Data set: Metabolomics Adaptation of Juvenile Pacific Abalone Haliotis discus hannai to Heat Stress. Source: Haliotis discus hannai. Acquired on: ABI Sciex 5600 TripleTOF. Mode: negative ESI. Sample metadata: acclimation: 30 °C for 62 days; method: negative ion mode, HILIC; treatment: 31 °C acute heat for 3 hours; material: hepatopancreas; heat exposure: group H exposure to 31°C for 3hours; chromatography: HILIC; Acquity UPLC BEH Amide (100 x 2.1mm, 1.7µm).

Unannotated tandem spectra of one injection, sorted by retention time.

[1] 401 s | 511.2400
  59.015/1606
  114.052/803
  116.031/803
  152.989/803
  171.071/1606
  218.044/803
  236.076/1606
  299.093/803
  325.154/1606
  328.054/688
  331.026/688
  339.124/1606
  342.676/688
  343.087/688
  345.061/688
  346.906/688
  350.107/688
  350.901/688
  352.142/803
  356.151/688
  367.016/688
  370.154/688
  382.160/1606
  396.145/1606
  451.328/10000
  467.220/803
  493.193/1606
  495.105/4016

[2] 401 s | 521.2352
  59.012/1277
  61.987/1094
  71.012/1094
  80.918/1277
  87.005/1094
  89.025/1277
  100.034/1277
  101.025/1277
  119.036/1277
  145.037/1277
  171.043/1277
  184.108/10000
  205.080/1277
  228.093/2554
  256.138/1277
  300.137/1277
  321.132/1277
  345.129/1094
  349.187/1094
  352.153/1094
  431.018/1277
  449.184/1277
  451.328/2554
  477.199/1277
  478.179/2554
  483.309/1277
  503.196/1277
  511.209/2554

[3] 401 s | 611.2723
  59.015/5000
  80.917/4286
  87.012/4286
  100.040/5000
  101.023/4286
  110.973/4286
  115.005/4286
  119.035/5000
  137.063/4286
  160.053/10000
  269.979/4286
  288.992/5000
  378.157/5000
  386.137/5000
  386.911/5000
  390.143/10000
  391.152/4286
  405.104/4286
  420.153/4286
  428.135/10000
  431.135/4286
  434.193/4286
  447.149/4286
  449.115/5000
  521.209/5000
  567.117/5000
  593.062/5000
  593.243/5000

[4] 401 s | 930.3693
  200.064/2858
  247.042/2858
  295.015/2858
  298.030/2858
  321.042/2858
  360.093/2858
  457.189/2858
  467.156/2858
  481.026/2858
  506.176/2858
  524.155/2858
  533.122/2858
  537.905/2858
  548.191/2858
  558.150/2858
  578.089/2858
  580.244/2858
  582.385/2858
  592.241/3335
  654.353/3335
  672.221/10000
  672.461/3335
  707.351/2858
  722.142/2858
  727.234/6669
  792.359/3335
  810.163/3335
  912.246/3335

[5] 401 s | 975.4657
  88.988/896
  501.369/896
  517.517/896
  526.620/896
  560.679/896
  566.200/896
  569.284/896
  572.158/896
  706.234/1045
  724.297/1045
  742.319/10000
  812.309/2090
  833.477/896
  845.566/896
  847.864/896
  851.973/896
  852.461/896
  852.888/896
  857.688/896
  858.446/896
  861.838/896
  864.042/896
  870.382/896
  878.073/896
  887.355/1045
  895.280/2090
  930.340/2090
  957.414/2090

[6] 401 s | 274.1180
  41.997/5000
  58.028/4285
  59.014/10000
  60.023/4285
  61.989/5000
  82.029/4285
  84.006/4285
  85.032/5000
  87.009/4285
  88.045/5000
  97.043/4285
  98.023/4285
  99.060/4285
  101.029/4285
  102.056/4285
  107.017/4285
  109.037/5000
  113.066/4285
  115.091/5000
  125.080/4285
  126.058/5000
  127.056/5000
  128.032/10000
  141.060/5000
  145.059/5000
  168.110/5000
  194.087/5000
  230.118/5000

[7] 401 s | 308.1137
  60.015/1328
  61.986/3101
  78.962/1328
  79.936/1328
  80.914/1328
  85.036/1328
  87.004/1328
  96.008/1328
  98.025/1328
  101.023/1328
  102.061/1550
  114.058/1550
  126.068/1328
  128.035/7749
  137.090/1328
  140.046/1328
  144.027/1328
  145.069/1328
  146.047/10000
  149.064/1328
  152.062/1328
  154.056/1328
  165.066/1550
  174.083/1328
  177.053/1328
  190.078/1328
  193.099/1328
  200.046/1550

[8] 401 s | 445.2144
  78.958/5000
  85.027/5000
  122.983/5000
  128.038/5000
  130.091/5000
  134.046/5000
  180.065/5000
  209.123/5000
  223.107/5000
  225.026/5000
  241.147/5000
  269.077/5000
  278.086/4286
  280.992/4286
  281.117/5000
  287.062/4286
  289.085/4286
  294.103/4286
  298.132/5000
  312.153/10000
  316.145/5000
  383.207/5000
  392.131/5000
  405.081/5000
  408.897/5000
  410.177/5000
  415.118/5000
  427.138/5000

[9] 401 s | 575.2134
  71.013/654
  89.028/654
  113.023/1307
  115.010/327
  122.977/1307
  131.035/327
  133.052/654
  144.067/654
  145.047/327
  157.017/327
  161.045/654
  169.069/654
  185.051/327
  188.088/981
  189.037/327
  209.093/654
  223.080/327
  231.055/654
  241.095/654
  285.085/327
  289.104/327
  368.100/327
  395.119/327
  455.133/654
  459.208/654
  460.193/1635
  557.171/654
  575.211/10000

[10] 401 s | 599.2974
  71.011/703
  72.996/602
  87.008/1405
  108.048/602
  112.945/602
  115.007/602
  145.013/602
  146.040/602
  147.025/602
  157.066/602
  170.039/1405
  175.017/703
  234.051/703
  305.065/703
  320.060/1405
  366.174/10000
  367.132/703
  392.200/2107
  406.769/602
  410.205/1405
  426.108/602
  437.132/703
  459.217/1405
  460.199/703
  537.097/703
  569.234/703
  575.221/2107
  581.229/1405

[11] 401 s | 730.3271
  124.000/4283
  196.028/4283
  229.058/4283
  265.088/4283
  284.971/4283
  321.039/4283
  330.063/4283
  343.944/4283
  352.074/4283
  358.138/4283
  363.163/4283
  366.182/5000
  370.035/4283
  375.010/4283
  384.127/4283
  399.090/4283
  404.089/4283
  436.301/4283
  454.216/4283
  468.925/4283
  503.079/4283
  513.178/4283
  559.193/4283
  581.263/4283
  591.615/4283
  599.262/10000
  643.246/5000
  712.263/5000

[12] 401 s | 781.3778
  72.994/4287
  173.006/4287
  248.090/5000
  340.202/4287
  367.148/4287
  417.174/5000
  423.215/4287
  439.123/4287
  440.019/4287
  460.199/4287
  478.102/4287
  535.965/4287
  565.047/4287
  575.217/4287
  592.015/4287
  594.277/10000
  604.019/4287
  625.257/4287
  637.112/4287
  639.189/4287
  660.962/4287
  661.230/4287
  670.036/5000
  675.296/4287
  712.267/4287
  730.178/5000
  737.033/4287
  737.342/4287

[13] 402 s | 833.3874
  263.046/10000
  264.041/8573
  275.060/8573
  281.131/8573
  339.075/8573
  417.157/8573
  427.196/8573
  452.155/8573
  478.176/8573
  480.949/8573
  490.164/8573
  500.998/8573
  521.216/8573
  532.201/8573
  567.123/8573
  575.305/8573
  603.228/8573
  612.145/8573
  634.271/8573
  653.027/8573
  660.226/8573
  668.150/8573
  677.050/8573
  704.308/10000
  753.244/10000
  757.211/10000
  781.356/10000
  830.732/10000

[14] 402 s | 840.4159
  61.989/1028
  100.036/1028
  175.021/1028
  185.086/1028
  202.207/1028
  229.126/1200
  255.071/1028
  273.110/1028
  274.105/1028
  278.093/1028
  299.135/1028
  333.011/1028
  340.113/1028
  388.156/1028
  394.042/1028
  439.132/1028
  442.235/1028
  445.133/1028
  486.187/1028
  492.108/1028
  587.211/1028
  589.256/1028
  607.270/10000
  667.093/1200
  677.280/3600
  704.286/1200
  822.397/1200
  833.367/5997

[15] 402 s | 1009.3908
  1009.331/10000

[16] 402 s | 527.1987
  59.013/5000
  186.039/7500
  246.062/5000
  270.055/2500
  288.087/5000
  306.085/7500
  330.078/7500
  348.093/7500
  359.107/2500
  366.094/2500
  372.109/2500
  373.183/2142
  384.168/2500
  385.229/2500
  390.096/10000
  393.161/2142
  402.100/2142
  408.116/5000
  412.214/2142
  413.151/2142
  421.196/2142
  422.143/2142
  426.099/2500
  467.125/2500
  467.305/2500
  483.176/2500
  491.129/2500
  510.199/2500

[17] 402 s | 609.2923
  87.008/1453
  157.002/2907
  190.080/1453
  203.105/5813
  229.072/1453
  233.084/1453
  271.132/1453
  273.126/1453
  315.114/2907
  369.087/1453
  372.179/1246
  375.127/1246
  382.143/1246
  391.146/2907
  405.152/10000
  409.124/1246
  411.062/1453
  411.407/1246
  415.161/1246
  417.961/1246
  421.837/1246
  426.177/1246
  429.159/1246
  449.204/1453
  459.178/1453
  531.154/1453
  565.267/1453
  591.205/1453

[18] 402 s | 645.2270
  96.959/1519
  477.184/2055
  521.200/4553
  565.237/10000
  583.185/1892

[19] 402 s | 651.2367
  135.029/220
  145.061/220
  330.066/220
  521.219/440
  565.244/1082
  583.185/220
  591.178/330
  645.193/10000

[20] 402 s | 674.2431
  51.020/1714
  321.029/2000
  322.037/2000
  339.176/2000
  342.042/1714
  343.030/2000
  516.133/2000
  539.001/1714
  541.310/1714
  553.217/1714
  554.236/1714
  557.134/3999
  560.210/1714
  561.315/1714
  562.138/1714
  581.229/1714
  592.159/1714
  594.260/3999
  598.444/1714
  599.169/1714
  603.259/1714
  611.394/1714
  612.145/1714
  612.309/1714
  614.170/3999
  622.287/2000
  656.195/2000
  661.175/10000

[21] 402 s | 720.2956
  154.994/2144
  157.061/2144
  180.045/2144
  198.046/2144
  216.042/2500
  256.282/2144
  266.146/2144
  275.104/2500
  278.079/2144
  283.005/2144
  295.000/2144
  307.032/2144
  317.101/2144
  330.050/2144
  345.048/2144
  349.045/2144
  359.013/2144
  474.119/2500
  491.160/2500
  492.136/2500
  517.210/2144
  520.231/2144
  535.197/2500
  537.980/2144
  540.215/2144
  657.181/2500
  674.222/10000
  702.296/2500

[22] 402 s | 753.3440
  142.053/2000
  190.067/2000
  202.065/10000
  214.072/6002
  273.110/1714
  275.101/2000
  278.091/1714
  281.054/1714
  292.116/1714
  393.150/8001
  516.223/1714
  552.266/1714
  573.163/1714
  578.981/1714
  605.584/1714
  607.169/1714
  608.222/1714
  611.141/1714
  615.250/1714
  619.315/1714
  626.248/1714
  630.405/1714
  631.958/1714
  634.069/1714
  673.198/2000
  709.086/2000
  720.285/4000
  735.287/2000

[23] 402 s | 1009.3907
  1009.331/10000

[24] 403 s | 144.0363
  42.002/10000
  60.020/2142
  61.991/2500
  81.036/2142
  95.012/2142
  99.937/2500

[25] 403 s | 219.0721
  59.015/10000
  61.989/4286
  69.031/4286
  71.010/4286
  72.009/4286
  74.024/5000
  83.048/4286
  85.040/5000
  87.008/4286
  88.041/10000
  91.096/4286
  101.028/4286
  103.052/4286
  104.041/4286
  110.027/4286
  111.007/5000
  114.966/4286
  116.985/4286
  127.051/4286
  129.064/10000
  131.005/4286
  139.025/4286
  145.066/4286
  155.073/4286
  157.064/4286
  163.018/4286
  175.017/4286
  203.145/4286

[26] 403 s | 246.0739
  73.041/4285
  83.054/4285
  97.074/4285
  99.009/4285
  112.042/4285
  115.911/4285
  116.018/4285
  119.047/4285
  119.967/4285
  130.088/4285
  132.091/4285
  145.094/10000
  149.971/4285
  156.114/4285
  158.126/5000
  167.980/4285
  174.065/4285
  202.121/4285
  203.103/4285

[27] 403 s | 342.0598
  41.999/2856
  61.989/6665
  72.990/3333
  74.025/2856
  80.051/2856
  81.032/2856
  83.011/2856
  84.046/2856
  85.033/3333
  86.028/2856
  87.008/10000
  88.988/2856
  96.972/3333
  98.022/6665
  99.007/2856
  100.040/2856
  101.026/3333
  103.036/2856
  105.997/2856
  113.030/3333
  115.005/6665
  127.052/3333
  136.983/6665
  152.979/3333
  182.991/3333
  195.010/3333
  258.148/3333
  324.207/3333

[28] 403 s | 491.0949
  60.998/2000
  61.991/1714
  71.012/1714
  78.958/1714
  80.966/1714
  87.003/2000
  93.036/1714
  96.959/2000
  132.031/1714
  132.995/1714
  138.983/1714
  140.034/1714
  152.054/1714
  155.043/1714
  174.975/1714
  183.082/2000
  184.055/1714
  199.073/1714
  216.042/1714
  234.070/2000
  243.001/2000
  315.097/2000
  324.187/2000
  371.163/2000
  401.213/2000
  403.042/2000
  431.153/2000
  447.077/10000

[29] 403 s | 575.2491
  61.992/3333
  71.016/3333
  113.026/6667
  115.034/3333
  122.974/10000
  161.045/3333
  163.057/3333
  169.060/3333
  181.068/2856
  185.046/2856
  209.066/3333
  241.075/3333
  285.075/3333
  326.133/2856
  368.218/2856
  369.079/2856
  389.095/2856
  395.005/2856
  401.196/2856
  404.064/2856
  411.094/3333
  413.122/2856
  447.063/3333
  455.151/3333
  459.187/3333
  491.061/3333
  531.183/6667
  557.257/3333

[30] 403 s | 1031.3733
  101.022/4288
  168.989/4288
  170.012/4288
  200.064/4288
  217.996/4288
  219.039/4288
  226.948/4288
  296.107/4288
  317.103/4288
  349.037/4288
  395.111/4288
  404.165/4288
  413.128/4288
  429.109/4288
  446.026/4288
  446.546/4288
  447.497/4288
  459.214/4288
  460.181/4288
  481.149/4288
  484.193/4288
  539.141/4288
  575.140/5000
  757.203/5000
  857.285/5000
  911.058/5000
  969.527/10000
  971.287/5000

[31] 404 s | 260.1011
  70.038/8569
  72.994/8569
  85.040/10000
  98.022/8569
  100.043/8569
  102.054/10000
  110.035/8569
  112.042/8569
  114.026/8569
  115.006/10000
  115.919/8569
  116.933/8569
  128.032/10000
  141.072/8569
  144.081/10000
  155.082/8569
  157.073/8569
  163.045/8569
  167.045/8569
  169.993/8569
  173.098/8569
  180.084/8569
  181.895/8569
  182.062/8569
  198.097/8569
  199.965/8569
  242.106/8569

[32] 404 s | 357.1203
  59.012/10000
  61.989/3999
  71.010/2000
  75.011/3999
  78.959/2000
  83.053/3999
  85.035/2000
  87.010/3999
  89.028/2000
  113.032/2000
  119.035/3999
  127.049/3999
  129.027/2000
  154.058/2000
  156.055/2000
  159.032/6001
  198.089/2000
  199.105/3999
  225.148/2000
  229.151/6001
  237.098/2000
  240.131/2000
  242.108/2000
  277.060/2000
  285.156/2000
  297.227/2000
  313.159/2000
  339.199/6001

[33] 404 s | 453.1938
  59.012/4285
  86.020/5000
  89.020/5000
  116.037/5000
  119.038/5000
  126.006/4285
  127.052/4285
  129.015/4285
  130.008/4285
  133.007/4285
  137.034/4285
  163.068/5000
  205.070/10000
  230.097/4285
  246.029/4285
  265.085/4285
  278.072/4285
  279.090/4285
  281.134/4285
  294.988/4285
  301.068/4285
  307.123/4285
  309.104/4285
  312.277/4285
  324.151/4285
  325.978/4285
  371.020/5000
  398.150/5000

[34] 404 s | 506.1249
  78.959/2142
  118.048/2142
  123.059/2500
  128.038/2142
  132.028/2142
  143.045/2500
  156.064/2142
  160.007/2142
  167.049/2142
  170.059/2142
  171.074/2500
  181.045/2500
  184.103/2500
  192.075/2500
  197.056/2500
  201.035/10000
  226.073/5000
  272.094/7500
  304.060/10000
  306.072/2500
  326.019/2142
  328.108/2142
  336.992/2142
  338.038/2142
  341.044/2142
  342.044/5000
  443.276/2500
  470.299/2500

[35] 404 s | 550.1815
  61.990/4001
  78.921/1714
  96.020/1714
  152.998/10000
  171.004/2001
  184.106/2001
  256.102/2001
  268.105/4001
  307.086/2001
  328.113/1714
  349.024/2001
  366.094/2001
  401.655/1714
  404.779/1714
  425.131/1714
  426.026/1714
  430.138/2001
  432.195/1714
  435.186/1714
  438.064/1714
  452.098/1714
  452.251/1714
  455.226/1714
  458.109/5999
  461.173/2001
  490.121/2001
  521.203/4001
  548.432/2001

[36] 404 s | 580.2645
  59.018/3332
  79.958/3332
  124.004/3332
  142.047/10000
  202.085/3332
  213.094/6665
  234.059/6665
  321.037/3332
  334.009/3332
  340.054/3332
  386.181/3332
  391.090/2858
  400.976/2858
  401.089/2858
  403.132/3332
  408.142/3332
  415.044/2858
  415.198/2858
  418.165/2858
  419.134/2858
  424.163/2858
  425.148/2858
  448.008/3332
  518.134/3332
  536.241/3332
  550.161/6665
  562.128/3332
  562.231/3332

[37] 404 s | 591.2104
  42.001/440
  61.989/4070
  92.021/513
  133.015/440
  135.031/10000
  157.011/440
  160.056/513
  166.019/440
  173.008/440
  179.054/440
  202.071/440
  212.006/440
  227.041/440
  240.996/440
  359.088/440
  365.930/440
  372.939/440
  375.184/440
  382.998/440
  387.024/440
  395.111/440
  410.143/440
  424.126/440
  425.171/440
  455.124/1027
  477.107/513
  531.031/513
  580.233/2568

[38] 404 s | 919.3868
  124.011/4287
  135.029/5000
  175.021/4287
  184.072/4287
  206.013/4287
  228.074/4287
  307.017/4287
  386.209/4287
  399.065/4287
  412.214/4287
  452.125/4287
  495.105/4287
  528.291/4287
  535.392/4287
  556.189/4287
  566.143/4287
  582.412/4287
  591.116/5000
  798.259/4287
  799.105/5000
  799.995/4287
  805.087/4287
  814.369/4287
  821.164/4287
  836.494/4287
  839.288/4287
  859.265/5000
  901.307/10000

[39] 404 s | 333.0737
  59.016/623
  61.987/10000
  63.996/623
  69.035/623
  78.958/1454
  83.049/1454
  87.012/1454
  96.970/623
  108.044/623
  109.072/623
  112.040/623
  113.027/623
  115.035/727
  124.001/623
  127.981/623
  152.994/2908
  157.015/727
  158.990/727
  169.095/727
  171.001/1454
  196.061/727
  199.002/623
  200.054/623
  201.049/623
  203.103/623
  241.007/2180
  259.003/727
  270.911/727

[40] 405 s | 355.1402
  61.987/10000
  69.034/4285
  71.012/4285
  72.990/4285
  80.962/5000
  83.011/4285
  84.020/4285
  85.029/4285
  89.025/4285
  92.050/4285
  97.078/4285
  99.010/4285
  101.022/4285
  103.003/4285
  110.969/4285
  113.027/4285
  122.037/4285
  126.055/5000
  127.054/4285
  130.088/5000
  131.024/4285
  138.092/4285
  139.003/4285
  151.054/4285
  235.043/5000
  265.044/5000
  295.193/5000
  308.126/5000

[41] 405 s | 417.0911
  59.014/10000
  60.992/4285
  61.988/10000
  74.023/4285
  75.008/4285
  78.919/4285
  81.950/4285
  96.961/5000
  105.017/5000
  112.024/5000
  113.035/4285
  114.019/4285
  140.067/5000
  141.062/5000
  158.997/10000
  181.046/5000
  187.083/5000
  224.062/5000
  247.115/4285
  251.110/4285
  252.975/5000
  253.125/4285
  258.112/5000
  261.001/4285
  266.112/4285
  315.097/5000
  354.205/5000
  399.172/5000

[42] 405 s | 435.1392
  61.990/6665
  96.011/3333
  115.005/3333
  126.055/2856
  132.038/2856
  141.070/3333
  143.080/2856
  145.101/2856
  152.054/2856
  157.999/3333
  185.055/3333
  205.064/10000
  227.080/2856
  228.089/3333
  253.049/2856
  254.979/2856
  255.123/3333
  256.093/2856
  258.103/3333
  260.121/2856
  262.124/2856
  319.106/6665
  320.091/6665
  344.098/3333
  371.112/6665
  372.218/10000
  391.091/3333
  417.051/3333

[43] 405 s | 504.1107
  104.034/3333
  110.022/3333
  113.021/10000
  124.008/3333
  153.064/3333
  171.006/6665
  175.030/3333
  199.018/3333
  225.056/3333
  229.087/10000
  268.105/3333
  278.919/2856
  291.115/2856
  303.017/6665
  304.062/2856
  306.090/2856
  307.986/2856
  314.985/2856
  320.071/2856
  330.066/2856
  331.175/2856
  338.974/2856
  340.181/2856
  342.950/2856
  354.205/2856
  424.138/3333
  441.252/3333
  442.168/3333

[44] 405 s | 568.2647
  61.996/3333
  95.053/2857
  107.008/2857
  113.069/2857
  114.059/2857
  114.946/6667
  116.000/2857
  122.974/2857
  124.012/3333
  357.147/3333
  396.126/3333
  424.193/2857
  426.027/2857
  439.176/3333
  439.686/2857
  441.285/3333
  444.150/2857
  446.104/2857
  449.154/2857
  453.160/3333
  454.396/2857
  462.170/2857
  480.173/2857
  483.205/2857
  508.132/3333
  550.224/10000
  550.339/3333
  566.435/3333

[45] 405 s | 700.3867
  124.008/2857
  171.010/3333
  198.008/2857
  247.005/2857
  284.087/2857
  321.065/2857
  330.061/2857
  350.047/3333
  351.065/2857
  377.040/2857
  379.043/2857
  394.745/2857
  395.176/2857
  402.106/2857
  406.092/2857
  421.032/2857
  423.232/2857
  436.192/2857
  450.156/2857
  454.136/2857
  466.916/2857
  474.025/2857
  506.236/2857
  526.294/2857
  538.228/2857
  550.217/3333
  568.252/10000
  618.242/3333

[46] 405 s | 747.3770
  119.037/2857
  141.019/2857
  143.001/2857
  145.096/3332
  152.994/2857
  157.004/2857
  167.045/2857
  208.094/2857
  227.069/2857
  230.009/2857
  244.076/3332
  248.072/2857
  299.042/2857
  313.152/10000
  320.139/2857
  331.131/2857
  357.184/6664
  381.032/2857
  383.208/3332
  471.138/2857
  485.051/2857
  495.099/2857
  498.981/2857
  667.242/3332
  700.361/3332
  703.239/6664
  711.188/3332
  747.371/6664

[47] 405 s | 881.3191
  144.069/1722
  286.116/1722
  299.094/1722
  308.149/1722
  335.045/1722
  357.181/2009
  377.144/1722
  382.177/1722
  398.125/1722
  482.201/1722
  497.337/1722
  513.185/1722
  528.075/1722
  529.190/1722
  534.171/1722
  535.123/2009
  746.311/1722
  747.236/4019
  755.039/1722
  760.110/1722
  761.223/2009
  769.344/1722
  778.994/1722
  783.224/1722
  784.215/1722
  821.177/2009
  821.592/2009
  881.308/10000

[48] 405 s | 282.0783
  42.002/811
  59.018/811
  61.989/695
  71.014/811
  73.979/695
  74.992/10000
  79.954/695
  83.037/695
  84.060/695
  87.007/695
  94.040/695
  96.959/811
  106.976/695
  120.018/695
  124.015/695
  135.072/695
  154.046/695
  194.026/695
  195.039/695
  202.007/695
  220.103/695
  238.000/695
  255.040/695

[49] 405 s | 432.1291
  45.994/301
  61.988/10000
  115.001/301
  128.036/301
  166.066/301
  200.050/1274
  231.048/301
  259.095/451
  388.114/1506

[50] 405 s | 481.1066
  61.988/10000
  71.016/2856
  72.994/2856
  78.959/2856
  80.919/2856
  85.032/3333
  87.005/3333
  95.021/2856
  101.021/6665
  110.990/6665
  124.015/3333
  128.035/3333
  143.006/3333
  157.008/3333
  170.048/3333
  175.019/6665
  217.037/3333
  219.089/6665
  245.040/3333
  316.951/3333
  328.941/3333
  331.047/2856
  344.088/3333
  371.077/3333
  388.100/3333
  391.113/3333
  421.023/3333
  463.080/3333

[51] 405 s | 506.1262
  61.986/2500
  123.056/7500
  128.040/5000
  169.060/2500
  171.083/5000
  179.047/5000
  197.056/2500
  201.029/7500
  215.070/2500
  224.064/10000
  249.060/7500
  254.069/2500
  258.054/2500
  272.089/5000
  283.263/2142
  290.011/2500
  296.128/2142
  303.891/2142
  304.062/5000
  306.075/2500
  307.025/2142
  319.138/2142
  323.072/2142
  324.058/2142
  364.040/2500
  462.176/2500
  470.268/2500
  481.279/2500
